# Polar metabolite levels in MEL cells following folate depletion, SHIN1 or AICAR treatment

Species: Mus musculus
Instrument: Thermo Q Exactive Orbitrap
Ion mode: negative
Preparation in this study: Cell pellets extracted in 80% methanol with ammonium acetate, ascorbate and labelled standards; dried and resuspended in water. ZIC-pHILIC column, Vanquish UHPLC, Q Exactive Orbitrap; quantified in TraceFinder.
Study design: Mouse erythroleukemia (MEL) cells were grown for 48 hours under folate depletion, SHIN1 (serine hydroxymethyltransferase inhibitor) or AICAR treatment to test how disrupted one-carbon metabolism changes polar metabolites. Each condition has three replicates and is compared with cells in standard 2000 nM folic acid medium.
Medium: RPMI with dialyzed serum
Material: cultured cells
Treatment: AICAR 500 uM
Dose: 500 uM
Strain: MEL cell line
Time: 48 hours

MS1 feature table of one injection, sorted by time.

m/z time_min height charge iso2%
299.052 11.54 1.3e5 - -
446.954 11.54 8.2e4 - -
101.004 11.54 7.8e4 - -
111.020 11.54 7.8e4 - -
422.791 11.54 7.2e4 - -
263.021 11.58 9.0e5 - -
356.387 11.58 3.1e5 - -
149.009 11.58 2.6e5 - -
262.025 11.58 2.1e5 - -
744.085 11.58 1.6e5 - -
243.062 11.58 1.1e5 - -
550.097 11.58 1.0e5 - -
392.076 11.58 9.6e4 - -
135.044 11.58 9.1e4 - -
219.031 11.58 9.0e4 - -
135.041 11.58 8.2e4 - -
201.004 11.58 7.8e4 - -
154.998 11.62 2.2e5 - -
371.538 11.62 2.1e5 - -
289.067 11.62 1.6e5 - -
121.029 11.62 1.2e5 - -
238.007 11.62 1.0e5 - -
288.036 11.62 8.4e4 - -
229.999 11.62 7.8e4 - -
350.041 11.65 5.8e5 - -
359.073 11.65 3.0e5 - -
356.721 11.65 1.3e5 - -
219.014 11.65 1.2e5 - -
135.019 11.65 9.9e4 - -
258.061 11.65 8.0e4 - -
302.063 11.65 7.1e4 - -
395.027 11.69 4.3e5 - -
236.041 11.69 4.2e5 - -
239.003 11.69 3.8e5 - -
643.118 11.69 3.1e5 1 -
164.056 11.69 2.9e5 - -
452.048 11.69 2.1e5 - -
321.054 11.69 1.8e5 2 -
394.031 11.69 1.1e5 - -
407.027 11.69 1.1e5 - -
568.071 11.69 1.0e5 - -
174.988 11.69 8.1e4 - -
349.022 11.69 7.8e4 - -
286.056 11.69 7.8e4 - -
364.051 11.69 7.2e4 - -
317.062 11.69 7.0e4 - -
185.020 11.69 6.9e4 - -
330.046 11.73 8.3e5 1 -
168.981 11.73 5.3e5 - -
552.064 11.73 4.0e5 1 -
365.016 11.73 2.1e5 - -
288.083 11.73 1.5e5 - -
360.047 11.73 1.4e5 - -
388.965 11.73 1.4e5 - -
183.004 11.73 1.3e5 - -
404.027 11.73 1.2e5 - -
179.019 11.73 1.1e5 - -
551.067 11.73 9.5e4 - -
98.966 11.73 7.6e4 - -
168.529 11.73 7.4e4 - -
234.025 11.73 7.1e4 - -
205.035 11.77 6.1e5 1 -
425.038 11.77 5.8e5 - -
374.997 11.77 4.9e5 - -
348.057 11.77 3.3e5 - -
144.030 11.77 3.2e5 - -
378.012 11.77 3.2e5 - -
297.036 11.77 2.9e5 - -
275.051 11.77 1.9e5 - -
187.024 11.77 1.8e5 - -
377.015 11.77 1.6e5 - -
128.983 11.77 1.3e5 - -
379.063 11.77 1.1e5 - -
141.067 11.77 1.0e5 - -
102.019 11.77 9.7e4 - -
304.995 11.81 8.4e5 1 -
337.041 11.81 8.3e5 - -
390.981 11.81 4.6e5 - -
267.035 11.81 4.2e5 1 -
279.035 11.81 3.2e5 - -
316.031 11.81 2.2e5 - -
142.014 11.81 2.0e5 - -
174.004 11.81 1.9e5 - -
303.999 11.81 1.9e5 - -
126.019 11.81 1.6e5 - -
123.056 11.81 1.3e5 - -
243.472 11.81 1.2e5 - -
389.984 11.81 1.2e5 - -
332.062 11.81 8.8e4 - -
307.011 11.85 6.6e5 1 -
89.991 11.85 5.7e5 - -
312.007 11.85 5.0e5 - -
162.004 11.85 4.1e5 - -
188.020 11.85 4.0e5 - -
78.959 11.85 3.2e5 - -
465.982 11.85 1.8e5 - -
100.988 11.85 1.2e5 - -
353.053 11.85 8.5e4 - -
72.993 11.88 6.0e5 - -
154.998 11.88 2.7e5 - -
293.955 11.88 1.9e5 - -
269.014 11.88 1.8e5 - -
363.020 11.88 1.7e5 - -
380.543 11.88 1.7e5 2 -
128.983 11.88 1.5e5 - -
434.038 11.88 1.4e5 - -
306.015 11.88 1.4e5 - -
333.057 11.88 1.2e5 - -
86.025 11.88 1.2e5 - -
292.067 11.88 9.0e4 - -
277.000 11.88 8.7e4 - -
186.965 11.88 7.9e4 - -
233.011 11.92 8.4e5 1 -
209.976 11.92 7.4e5 - -
462.082 11.92 5.9e5 - -
128.968 11.92 4.7e5 1 11
90.992 11.92 4.4e5 - -
221.938 11.92 4.3e5 - -
110.970 11.92 3.7e5 - -
200.965 11.92 2.5e5 - -
230.537 11.92 2.2e5 - -
211.971 11.92 2.1e5 - -
290.946 11.92 2.1e5 - -
232.014 11.92 1.9e5 - -
308.574 11.92 1.9e5 - -
138.987 11.92 1.7e5 - -
334.022 11.92 1.7e5 - -
301.020 11.92 1.7e5 - -
204.979 11.92 1.7e5 - -
376.894 11.92 1.7e5 - -
299.916 11.92 1.6e5 - -
144.945 11.92 1.2e5 - -
300.913 11.92 1.2e5 - -
200.952 11.92 1.1e5 - -
202.941 11.92 1.1e5 - -
226.931 11.92 9.8e4 - -
322.971 11.92 9.7e4 - -
266.981 11.92 9.6e4 - -
649.097 11.92 9.5e4 - -
149.954 11.92 9.0e4 - -
98.025 11.92 8.7e4 - -
275.088 11.92 8.2e4 - -
131.998 11.92 8.0e4 - -
347.920 11.92 7.9e4 - -
340.982 11.92 7.5e4 - -
289.996 11.92 7.2e4 - -
308.072 11.96 1.1e6 - -
128.035 11.96 1.0e6 - -
633.129 11.96 9.7e5 1 8
588.075 11.96 6.9e5 1 -
132.995 11.96 3.4e5 - -
269.942 11.96 3.2e5 - -
88.991 11.96 2.9e5 - -
293.533 11.96 2.2e5 - -
304.060 11.96 1.8e5 - -
305.086 11.96 1.5e5 - -
271.938 11.96 1.5e5 - -
338.966 11.96 1.3e5 - -
323.966 11.96 1.2e5 - -
314.945 11.96 1.2e5 - -
338.046 11.96 1.1e5 - -
203.043 11.96 9.8e4 - -
152.534 11.96 9.5e4 - -
569.551 11.96 9.4e4 - -
148.967 11.96 7.9e4 - -
152.788 11.96 7.3e4 - -
309.069 11.96 7.3e4 - -
639.136 11.96 7.0e4 - -
103.003 12.00 1.0e6 - -
287.953 12.00 5.1e5 - -
96.960 12.00 4.5e5 - -
366.927 12.00 3.3e5 - -
348.916 12.00 2.8e5 - -
289.948 12.00 2.4e5 - -
201.051 12.00 9.9e4 - -
272.935 12.00 9.4e4 - -
463.085 12.00 9.3e4 - -
333.046 12.00 6.9e4 - -
204.015 12.04 9.7e5 1 -
261.072 12.04 3.2e5 1 -
709.115 12.04 2.6e5 - -
565.051 12.04 2.6e5 2 -
96.977 12.04 1.9e5 - -
454.074 12.04 1.6e5 - -
608.953 12.04 1.3e5 - -
315.047 12.04 1.2e5 - -
275.017 12.04 1.0e5 - -
554.123 12.04 9.2e4 - -
365.930 12.04 9.2e4 - -
309.046 12.04 8.6e4 - -
175.024 12.07 3.9e5 - -
279.052 12.07 3.5e5 - -
247.057 12.07 2.8e5 - -
293.051 12.07 2.7e5 - -
408.022 12.07 2.6e5 - -
217.035 12.07 2.5e5 - -
425.038 12.07 2.4e5 - -
128.983 12.07 1.8e5 - -
160.025 12.07 1.3e5 - -
310.988 12.07 1.2e5 - -
